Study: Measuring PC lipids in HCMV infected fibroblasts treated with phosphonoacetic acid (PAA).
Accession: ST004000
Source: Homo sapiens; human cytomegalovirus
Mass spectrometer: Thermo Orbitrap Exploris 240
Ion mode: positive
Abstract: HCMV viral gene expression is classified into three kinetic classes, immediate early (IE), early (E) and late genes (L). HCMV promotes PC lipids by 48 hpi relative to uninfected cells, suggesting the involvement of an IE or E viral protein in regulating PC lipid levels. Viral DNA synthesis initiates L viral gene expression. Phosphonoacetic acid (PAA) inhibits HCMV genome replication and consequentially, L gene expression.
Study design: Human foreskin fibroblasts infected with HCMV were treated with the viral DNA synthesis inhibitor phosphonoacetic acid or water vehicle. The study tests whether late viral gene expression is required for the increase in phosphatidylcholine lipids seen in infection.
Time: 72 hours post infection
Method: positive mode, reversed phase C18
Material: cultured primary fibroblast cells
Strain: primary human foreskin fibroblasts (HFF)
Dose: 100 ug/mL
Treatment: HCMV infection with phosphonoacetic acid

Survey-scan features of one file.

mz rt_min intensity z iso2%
804.5464 6.00 1.3e7 1 -
279.1590 6.00 8.8e6 - -
798.5877 6.00 6.4e6 1 17
435.3216 6.00 3.8e6 1 -
1153.7198 6.00 2.3e6 1 30
1175.7015 6.00 1.5e6 1 -
261.1484 6.00 1.2e6 - -
576.4173 6.03 1.7e6 1 -
591.4367 6.03 7.2e5 - -
489.3127 6.04 1.4e6 - -
409.3288 6.04 1.1e6 - -
338.3417 6.08 1.1e7 1 3
360.3236 6.08 8.4e5 - -
1082.6927 6.09 8.1e5 - -
673.5270 6.11 7.3e5 1 -
776.5797 6.12 1.1e6 1 13
366.3730 6.16 4.1e6 1 -
590.4332 6.16 1.8e6 - -
1227.7568 6.20 7.6e5 1 29
1249.7395 6.20 7.4e5 1 29
676.4909 6.22 1.2e6 1 -
838.5592 6.24 1.6e6 1 -
843.5145 6.24 9.2e5 1 -
852.5594 6.32 1.4e6 1 -
857.5152 6.32 9.7e5 1 30
881.5148 6.35 8.2e5 1 -
1024.6775 6.36 4.0e6 1 18
1046.6594 6.36 3.3e6 1 23
876.5595 6.36 1.1e6 1 -
675.5434 6.38 8.0e6 1 10
726.5027 6.38 1.0e6 1 -
712.4864 6.38 7.8e5 - -
697.5254 6.40 8.1e5 1 -
902.5750 6.43 4.0e6 1 17
907.5303 6.43 2.2e6 1 18
885.5485 6.43 1.0e6 1 -
962.6347 6.43 9.7e5 1 19
625.5187 6.43 9.4e5 1 -
929.5123 6.44 1.0e6 1 -
702.5072 6.46 1.8e6 1 -
792.5747 6.48 2.3e6 1 17
797.5301 6.48 2.2e6 1 15
339.2893 6.48 1.2e6 1 -
775.5476 6.48 1.2e6 1 -
819.5135 6.48 1.0e6 1 -
678.5066 6.49 1.7e7 1 9
701.5590 6.49 1.1e7 1 10
723.5409 6.49 1.2e6 1 14
700.4888 6.49 1.1e6 1 -
884.6065 6.52 2.3e6 1 18
240.2685 6.52 2.2e6 1 -
862.6246 6.52 2.1e6 1 17
689.5591 6.59 5.1e6 1 11
854.5751 6.59 3.2e6 1 15
728.5227 6.59 2.3e6 1 -
859.5310 6.59 2.2e6 1 19
577.5188 6.59 2.0e6 1 10
429.3726 6.59 2.0e6 1 -
837.5483 6.59 1.6e6 1 14
719.5695 6.59 1.5e6 1 -
881.5126 6.59 8.7e5 1 -
878.5748 6.59 7.5e5 1 -
711.5408 6.59 7.2e5 1 -
818.5903 6.59 7.0e5 1 -
704.5223 6.60 3.0e7 1 12
726.5042 6.60 1.9e6 1 -
266.2842 6.65 1.6e6 1 -
537.5351 6.68 1.0e7 1 6
638.6555 6.68 7.3e6 1 8
880.5907 6.68 4.9e6 1 13
624.6400 6.68 4.4e6 1 10
885.5461 6.68 3.2e6 1 -
603.5345 6.68 1.9e6 1 11
596.6086 6.68 1.7e6 1 -
445.1200 6.68 1.7e6 1 19
863.5645 6.68 1.5e6 1 -
462.1465 6.68 1.5e6 1 23
610.6244 6.68 1.4e6 1 -
907.5279 6.68 1.2e6 1 -
429.0886 6.68 7.8e5 1 -
692.5223 6.70 3.1e6 1 14
766.5596 6.70 7.9e5 1 -
904.5906 6.75 8.7e6 1 -
909.5461 6.75 4.0e6 1 -
627.5343 6.75 2.3e6 1 13
887.5639 6.75 2.1e6 1 -
931.5276 6.75 1.4e6 1 26
738.5065 6.75 9.3e5 1 -
730.5379 6.76 3.0e7 1 -
754.5384 6.76 2.9e6 1 -
752.5203 6.76 1.9e6 1 -
700.5718 6.78 3.7e6 1 -
722.5528 6.78 2.4e6 1 -
805.5560 6.78 8.1e5 - -
703.5746 6.80 2.4e8 1 11
726.0583 6.80 1.4e6 - -
725.5565 6.81 2.2e7 1 13
741.5300 6.81 3.2e6 1 20
861.5316 6.81 2.8e6 1 11
1138.7538 6.81 1.4e6 1 -
793.5433 6.81 1.1e6 1 -
1406.1429 6.81 7.9e5 1 -
718.5379 6.83 9.9e6 1 -
776.5806 6.83 8.0e5 - -
784.5099 6.88 9.8e5 - -
492.4771 6.89 1.6e6 1 -
510.4880 6.89 1.0e6 1 -
728.5205 6.94 3.7e6 1 -
864.4947 6.94 1.2e6 1 -
810.5277 6.94 7.6e5 1 -
706.5379 6.96 5.5e7 1 10
729.5908 6.96 2.4e6 1 -
691.5100 6.97 2.1e6 - -
712.4880 6.99 1.3e6 1 -
1194.8158 7.00 7.4e5 1 -
728.5746 7.00 7.1e5 - -
240.2685 7.02 1.1e7 1 -
911.5619 7.04 2.5e6 1 -
887.5613 7.04 1.5e6 - -
906.6063 7.05 1.1e7 1 -
882.6061 7.05 5.7e6 1 18
629.5495 7.05 3.9e6 1 -
605.5498 7.05 3.4e6 1 -
889.5792 7.05 3.4e6 1 -
865.5796 7.05 2.9e6 1 -
518.4929 7.05 2.5e6 - -
705.5905 7.07 2.5e7 1 13
756.5541 7.07 2.0e7 1 -
690.5068 7.07 5.5e6 - -
788.5435 7.07 5.2e6 1 -
762.5281 7.07 4.0e6 1 -
1237.8142 7.07 3.0e6 1 -
839.5140 7.07 1.2e6 - -
762.6012 7.07 1.0e6 - -
558.4856 7.07 8.7e5 - -
732.5533 7.08 6.6e8 1 11
754.5355 7.08 4.3e7 1 -
716.5223 7.08 4.2e7 1 -
764.5221 7.08 2.8e7 1 14
744.5535 7.08 8.5e6 1 -
717.5901 7.08 8.2e6 1 15
770.5091 7.08 5.6e6 1 11
1464.0989 7.08 5.4e6 1 52
890.5096 7.08 5.0e6 1 12
776.5911 7.08 4.2e6 1 -
836.5434 7.08 3.9e6 1 -
738.5046 7.08 3.5e6 1 -
786.5035 7.08 3.0e6 1 -
932.6211 7.08 2.9e6 1 -
794.5690 7.08 2.3e6 1 -
813.5468 7.08 2.1e6 - -
776.5446 7.08 1.8e6 - -
768.5539 7.08 1.3e6 - -
792.6105 7.08 1.1e6 - -
743.5438 7.08 1.0e6 - -
906.4838 7.08 9.2e5 - -
798.5890 7.08 7.9e5 - -
720.5538 7.10 9.2e6 1 12
369.3515 7.10 7.2e6 1 -
770.5694 7.10 3.3e6 1 -
536.5033 7.10 2.7e6 - -
778.5359 7.10 1.8e6 1 -
755.0378 7.10 9.2e5 - -
937.5779 7.10 7.3e5 - -
740.5221 7.12 3.7e7 1 14
1263.8298 7.12 1.1e7 1 37
780.5515 7.12 9.2e6 - -
722.5121 7.12 6.4e6 1 -
838.5593 7.12 2.8e6 1 -
762.5036 7.12 2.1e6 - -
1285.8121 7.12 2.1e6 1 -
1490.1169 7.12 2.0e6 1 -
1473.0704 7.12 9.0e5 - -
806.5692 7.13 1.7e7 1 -
814.5593 7.13 4.9e6 1 16
972.7347 7.13 1.8e6 - -
394.3467 7.13 7.5e5 - -
266.2842 7.15 6.8e6 1 -
908.6221 7.15 2.4e6 1 -
506.4932 7.15 1.8e6 - -
631.5652 7.15 1.4e6 - -
524.5038 7.15 1.3e6 - -
268.2999 7.16 1.0e6 - -
790.5363 7.18 3.4e6 1 -
758.5691 7.21 1.7e8 1 12
782.5692 7.21 5.8e7 1 -
804.5507 7.21 3.7e6 1 -
781.5552 7.21 3.7e6 - -
766.5378 7.23 1.8e7 1 -
788.5190 7.23 3.3e6 1 -
796.5250 7.23 1.5e6 - -
916.5256 7.23 1.5e6 1 -
506.3837 7.23 8.3e5 - -
842.6264 7.23 7.8e5 1 -
536.1652 7.24 2.4e6 1 27
466.3795 7.24 7.2e5 - -
832.5850 7.26 6.3e6 1 -
690.5432 7.26 2.4e6 1 -
743.5415 7.26 1.7e6 - -
674.5119 7.28 1.6e6 1 -
834.5236 7.28 9.7e5 1 -
803.5424 7.28 9.4e5 - -
728.6026 7.28 7.0e5 - -
790.5591 7.29 1.3e7 1 13
812.5419 7.29 3.6e6 - -
811.5954 7.29 1.1e6 - -
526.2927 7.29 8.4e5 - -
753.5881 7.31 1.1e6 1 -
808.5848 7.32 3.5e7 1 -
746.5693 7.32 3.4e7 1 12
731.6059 7.32 1.1e7 1 13
502.2926 7.32 2.9e6 1 -
830.5669 7.32 2.0e6 1 -
778.5355 7.32 1.7e6 1 -
840.5743 7.32 1.5e6 1 -
692.5587 7.34 3.1e6 1 -
692.5237 7.34 8.8e5 1 -
748.5279 7.36 9.7e6 1 13
770.5098 7.36 2.4e6 1 -
520.5085 7.40 3.8e7 1 6
538.5191 7.40 3.4e7 1 7
639.6395 7.40 8.6e6 1 13
746.5097 7.40 6.8e6 1 -
625.6240 7.40 6.2e6 1 9
560.5009 7.40 4.0e6 1 -
794.6266 7.40 3.5e6 1 15
611.6080 7.40 2.5e6 1 -
582.5566 7.40 2.3e6 1 -
576.4749 7.40 2.2e6 1 -
597.5927 7.40 2.2e6 1 -
1098.0132 7.40 2.1e6 - -
950.7780 7.40 1.5e6 - -
816.5747 7.40 1.2e6 1 -
768.4915 7.40 1.2e6 1 -
502.4980 7.40 1.0e6 - -
1076.0322 7.40 9.3e5 - -
825.6481 7.40 8.1e5 - -
724.5276 7.42 3.8e7 1 12
716.5588 7.42 4.9e6 1 -
1200.9653 7.42 1.5e6 1 -
700.5278 7.42 1.4e6 1 -
1443.0605 7.42 1.1e6 - -
1132.7710 7.42 1.1e6 1 -
750.5591 7.43 6.6e7 1 15
772.5847 7.43 2.3e7 1 -
722.5271 7.43 1.9e7 1 -
680.4800 7.43 1.5e7 1 11
742.5378 7.43 3.8e6 - -
796.5851 7.43 3.7e6 1 -
778.5900 7.43 2.9e6 1 26
707.4910 7.43 2.2e6 1 -
685.4357 7.43 1.3e6 1 -
850.6098 7.43 1.2e6 1 -
1070.7581 7.43 1.1e6 - -
1154.7520 7.43 7.4e5 1 -
764.5738 7.45 9.3e7 1 17
734.5692 7.45 5.3e7 1 11
663.4534 7.45 4.7e7 1 10
718.5381 7.45 3.7e7 1 10
736.5427 7.45 1.4e7 1 -
774.5436 7.45 5.7e6 1 17
740.5198 7.45 4.7e6 1 -
778.5535 7.45 1.7e6 1 -
1343.9298 7.45 1.2e6 - -
757.6213 7.45 9.2e5 - -
756.4934 7.45 8.4e5 - -
819.6587 7.45 8.4e5 - -
864.6262 7.45 8.3e5 1 -
577.5192 7.45 7.3e5 - -
837.6022 7.45 7.1e5 - -
834.6002 7.47 6.2e6 - -
784.5848 7.48 5.0e7 1 -
718.5741 7.48 1.5e7 1 13
820.6418 7.48 1.5e6 1 -
712.4859 7.48 1.2e6 - -
1495.1534 7.48 8.9e5 - -
727.5047 7.48 7.9e5 - -
1484.1060 7.48 7.6e5 - -
565.5664 7.50 8.3e6 1 -
666.6866 7.50 5.8e6 1 20
652.6711 7.50 3.9e6 1 -
772.5250 7.50 3.3e6 1 -
638.6557 7.50 1.8e6 - -
1359.8492 7.50 1.7e6 1 -
1337.8670 7.50 1.7e6 - -
704.5574 7.50 7.8e5 - -
750.5418 7.51 2.4e7 1 12
1510.1235 7.51 2.7e6 1 59
1265.8456 7.51 2.2e6 1 40
625.3819 7.51 1.2e6 1 -
783.0683 7.51 1.2e6 - -
1532.0944 7.51 9.6e5 1 -
1162.8576 7.51 8.4e5 - -
1287.8290 7.51 7.8e5 - -
1501.0983 7.51 7.0e5 - -
760.5847 7.53 7.8e8 1 12
1520.1628 7.53 1.5e7 1 46
1504.1309 7.53 4.9e6 1 45
1544.1616 7.53 2.5e6 1 -
742.5742 7.53 1.5e6 1 -
1542.1479 7.53 1.5e6 1 -
1494.1471 7.53 1.3e6 - -
861.7054 7.53 1.2e6 1 -
1518.1489 7.53 9.4e5 1 -
744.5538 7.55 5.0e7 1 -
744.5896 7.55 6.5e6 - -
798.5404 7.55 4.5e6 1 15
766.5357 7.55 4.4e6 1 -
804.6220 7.55 2.4e6 1 -
1526.1124 7.55 2.2e6 1 -
772.0779 7.55 1.6e6 - -
1570.1771 7.55 1.3e6 - -
822.6009 7.55 1.0e6 1 -
783.6364 7.55 9.6e5 - -
831.6583 7.55 7.2e5 - -
603.5345 7.55 7.1e5 - -
792.5539 7.56 9.1e6 1 -
768.5891 7.56 8.8e6 1 -
748.5853 7.56 6.7e6 1 -
792.5898 7.56 3.9e6 1 -
918.5423 7.56 2.1e6 1 -
726.5021 7.56 1.9e6 - -
738.5426 7.56 1.9e6 - -
845.6746 7.56 7.8e5 - -
1574.1135 7.56 7.7e5 - -
540.5348 7.58 3.6e6 - -
1534.1014 7.58 1.2e6 1 -
706.5743 7.58 8.2e5 - -
1546.1775 7.59 6.2e6 1 41
1528.1254 7.59 3.1e6 1 57
818.6063 7.59 2.4e6 - -
1571.1809 7.59 1.3e6 - -
1550.1153 7.59 1.3e6 1 97
768.5537 7.61 5.0e7 1 -
790.5346 7.61 5.0e6 1 -
745.5927 7.61 3.1e6 1 -
1554.1451 7.61 2.2e6 1 -
1536.1009 7.61 1.6e6 1 67
842.5906 7.61 1.1e6 - -
504.3083 7.61 9.6e5 - -
1568.1612 7.61 8.8e5 - -
1596.1916 7.61 8.5e5 - -
806.5089 7.61 7.3e5 - -
835.6037 7.63 3.7e6 - -
750.5962 7.63 1.1e6 - -
1559.0948 7.63 8.7e5 - -
869.6741 7.63 8.5e5 - -
786.6004 7.64 3.2e8 1 13
798.6009 7.64 4.1e6 1 -
824.5565 7.64 2.7e6 1 24
1572.1934 7.64 2.3e6 1 49
480.3083 7.64 1.4e6 - -
1576.1289 7.64 1.0e6 1 -
739.5471 7.64 9.7e5 - -
860.6163 7.64 9.3e5 - -
794.6054 7.66 1.3e7 1 -
268.2998 7.66 6.1e6 1 -
819.6088 7.66 1.3e6 - -
830.6381 7.66 1.1e6 1 -
796.0775 7.66 7.9e5 - -
944.5567 7.67 1.9e6 1 -
794.5689 7.69 4.9e6 1 -
732.5894 7.69 1.7e6 1 -
1130.7527 7.69 1.4e6 1 -
1108.7718 7.69 1.2e6 1 -
563.4663 7.69 1.2e6 - -
754.5359 7.69 8.5e5 - -
810.6005 7.70 3.7e7 1 -
537.5351 7.70 2.8e7 1 7
726.5431 7.70 1.0e7 1 -
596.6086 7.70 5.2e6 1 11
748.5251 7.70 1.8e6 1 -
559.5169 7.70 7.7e5 - -
1512.1344 7.70 7.2e5 - -
638.6555 7.72 2.4e7 1 10
624.6400 7.72 1.6e7 1 10
610.6244 7.72 4.4e6 1 -
610.1840 7.72 3.3e6 1 37
702.5430 7.74 1.8e7 1 11
1156.7683 7.74 6.1e6 1 31
1134.7868 7.74 5.8e6 1 24
724.5250 7.74 3.6e6 1 -
1172.7426 7.74 8.7e5 - -
804.5470 7.74 7.1e5 - -
774.6006 7.78 1.4e7 1 17
836.6161 7.78 8.5e6 1 -
1194.8168 7.78 2.1e6 1 40
502.2926 7.78 1.0e6 1 -
796.5234 7.78 7.8e5 - -
824.6159 7.82 1.6e6 1 -
728.5588 7.83 6.8e6 1 13
776.5598 7.83 3.1e6 1 -
759.6366 7.83 1.5e6 - -
750.5378 7.83 1.0e6 - -
816.5499 7.83 7.2e5 1 -
740.5583 7.85 1.3e6 1 -
774.5407 7.86 3.1e6 1 -
586.5037 7.86 7.5e5 - -
752.5589 7.88 1.5e7 1 -
720.5900 7.88 6.1e6 1 11
